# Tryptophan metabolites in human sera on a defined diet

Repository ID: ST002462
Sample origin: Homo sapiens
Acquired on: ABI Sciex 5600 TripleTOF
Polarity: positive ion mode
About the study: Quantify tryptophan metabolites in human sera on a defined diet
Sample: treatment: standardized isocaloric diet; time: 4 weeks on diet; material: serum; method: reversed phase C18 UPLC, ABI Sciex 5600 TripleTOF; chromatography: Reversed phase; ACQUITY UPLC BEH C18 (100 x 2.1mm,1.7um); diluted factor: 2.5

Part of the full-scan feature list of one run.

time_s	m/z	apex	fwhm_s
736	267.190	3.2e2	30
736	381.330	2.9e2	16
736	353.292	2.7e2	18
736	285.207	2.2e2	18
736	213.137	1.8e2	21
736	267.156	1.1e2	23
736	293.173	1.1e2	18
738	383.290	4.8e2	12
738	396.294	4.0e2	9
738	123.110	3.2e2	16
738	383.342	3.0e2	32
738	163.128	2.9e2	37
738	398.365	2.8e2	12
738	313.296	2.7e2	18
738	187.081	2.4e2	39
738	367.254	1.9e2	9
738	122.975	1.8e2	34
738	303.198	1.8e2	18
738	103.964	1.6e2	55
738	84.050	1.5e2	44
738	137.110	1.5e2	44
738	182.981	1.1e2	30
741	418.307	2.1e2	18
741	323.188	2.0e2	23
741	277.213	2.0e2	23
741	222.175	1.4e2	30
741	265.172	1.2e2	34
743	327.182	5.9e2	9
743	491.384	5.3e2	14
743	392.343	4.2e2	16
743	236.228	3.9e2	18
743	237.139	2.3e2	53
743	311.186	2.3e2	11
743	469.397	2.2e2	9
743	153.107	2.0e2	64
743	188.075	1.9e2	80
743	198.170	1.6e2	18
743	225.139	1.5e2	14
743	190.954	1.4e2	32
743	99.958	1.4e2	30
743	240.225	1.4e2	23
743	97.109	9.4e1	9
745	213.172	1.0e3	9
745	312.292	8.3e2	14
745	373.320	7.9e2	23
745	353.239	6.7e2	9
745	355.307	6.6e2	16
745	235.195	6.2e2	23
745	325.203	6.1e2	9
745	215.151	4.9e2	9
745	179.126	3.0e2	78
745	211.157	2.2e2	14
750	225.211	6.1e2	14
750	207.198	5.2e2	16
750	55.012	4.3e2	48
750	189.184	2.9e2	14
750	372.231	2.0e2	37
750	169.140	1.8e2	39
750	164.161	1.8e2	41
750	219.163	1.5e2	18
750	212.189	1.4e2	16
750	107.094	1.2e2	23
750	133.113	1.2e2	16
752	172.188	4.2e2	16
754	153.143	6.5e2	16
754	395.216	5.6e2	21
754	135.130	4.8e2	16
754	69.999	4.5e2	55
754	123.128	3.2e2	14
754	136.125	2.5e2	60
754	285.167	1.8e2	21
754	369.238	1.6e2	14
754	151.127	1.6e2	18
754	299.175	1.4e2	18
757	223.194	4.5e2	23
757	441.304	3.0e2	21
757	221.141	2.0e2	28
757	167.124	1.7e2	21
757	84.951	8.7e1	21
759	276.227	1.1e3	18
759	277.211	1.1e3	14
759	124.098	6.7e2	57
759	335.223	3.4e2	44
759	309.206	3.2e2	28
759	213.133	1.9e2	18
759	291.232	1.6e2	25
759	85.001	1.4e2	28
759	129.065	1.3e2	14
759	379.253	1.1e2	18
759	102.100	1.0e2	23
761	80.055	7.1e2	32
761	251.031	6.5e2	9
761	225.174	5.1e2	14
761	353.028	5.0e2	9
761	173.097	4.3e2	60
761	209.177	3.4e2	23
761	98.992	2.6e2	9
761	125.976	2.0e2	11
761	101.972	1.5e2	51
764	472.364	1.1e3	16
764	253.171	6.9e2	11
764	383.344	6.8e2	9
764	319.228	5.9e2	14
764	328.288	5.6e2	21
764	199.155	5.4e2	9
764	352.286	4.8e2	25
764	253.027	4.4e2	9
764	279.265	3.3e2	28
764	337.241	3.3e2	76
764	301.179	2.7e2	78
764	319.266	2.7e2	18
764	333.210	2.5e2	23
764	169.105	1.9e2	44
764	347.230	1.8e2	25
764	94.073	1.6e2	46
764	147.129	1.2e2	25
766	271.225	1.0e3	18
766	265.173	9.6e2	16
766	157.100	4.7e2	11
766	114.101	4.2e2	64
766	269.171	3.0e2	18
766	359.332	2.7e2	18
766	138.993	2.5e2	51
766	179.162	1.7e2	46
768	461.337	9.1e2	28
768	309.168	8.4e2	21
768	451.288	5.0e2	11
768	265.212	4.7e2	16
768	271.221	3.4e2	34
768	293.208	3.0e2	62
768	199.190	3.0e2	16
768	220.137	2.9e2	80
768	359.191	2.7e2	14
768	365.329	2.7e2	16
768	266.208	1.6e2	16
771	471.357	8.5e2	14
771	367.257	5.8e2	18
771	303.268	3.2e2	12
771	181.141	2.5e2	41
773	363.309	9.7e2	9
773	439.383	9.1e2	11
773	409.273	4.8e2	18
773	333.248	4.8e2	30
773	371.146	1.4e2	41
775	455.322	8.5e2	12
775	214.204	7.0e2	21
775	495.321	6.6e2	12
775	280.297	5.3e2	23
775	339.219	5.0e2	7
775	339.308	4.7e2	23
775	396.292	4.4e2	9
775	412.380	4.3e2	9
775	483.415	3.9e2	12
775	197.174	3.6e2	14
775	441.349	3.1e2	9
775	281.282	3.0e2	28
775	383.338	3.0e2	11
775	352.262	2.7e2	18
775	374.275	2.7e2	12
775	273.199	2.7e2	28
775	497.374	2.6e2	16
775	275.197	2.5e2	51
775	397.277	2.5e2	21
775	333.205	1.8e2	25
775	245.106	1.8e2	41
775	297.201	1.7e2	18
775	170.135	1.6e2	11
775	267.154	1.6e2	18
775	235.232	1.3e2	16
777	306.240	6.4e2	7
777	269.206	3.7e2	46
777	317.212	2.6e2	9
777	393.266	2.3e2	14
777	320.260	2.2e2	21
780	297.297	2.9e2	28
782	163.128	9.3e2	7
782	239.228	9.2e2	7
782	221.215	7.4e2	9
782	295.226	4.7e2	32
782	203.202	3.8e2	7
782	240.225	3.2e2	28
782	135.130	3.1e2	16
782	285.165	2.5e2	11
782	234.119	2.2e2	46
782	149.147	2.1e2	21
782	325.204	1.9e2	30
784	209.213	4.4e2	14
784	425.272	3.4e2	14
784	281.172	1.8e2	11
784	123.110	1.4e2	16
787	290.244	1.1e3	9
787	67.033	9.4e2	21
787	291.192	6.7e2	14
787	53.016	5.8e2	34
787	52.021	5.5e2	76
787	365.276	4.6e2	34
787	149.074	4.4e2	7
787	55.045	4.4e2	18
787	307.262	3.3e2	44
787	447.290	3.2e2	9
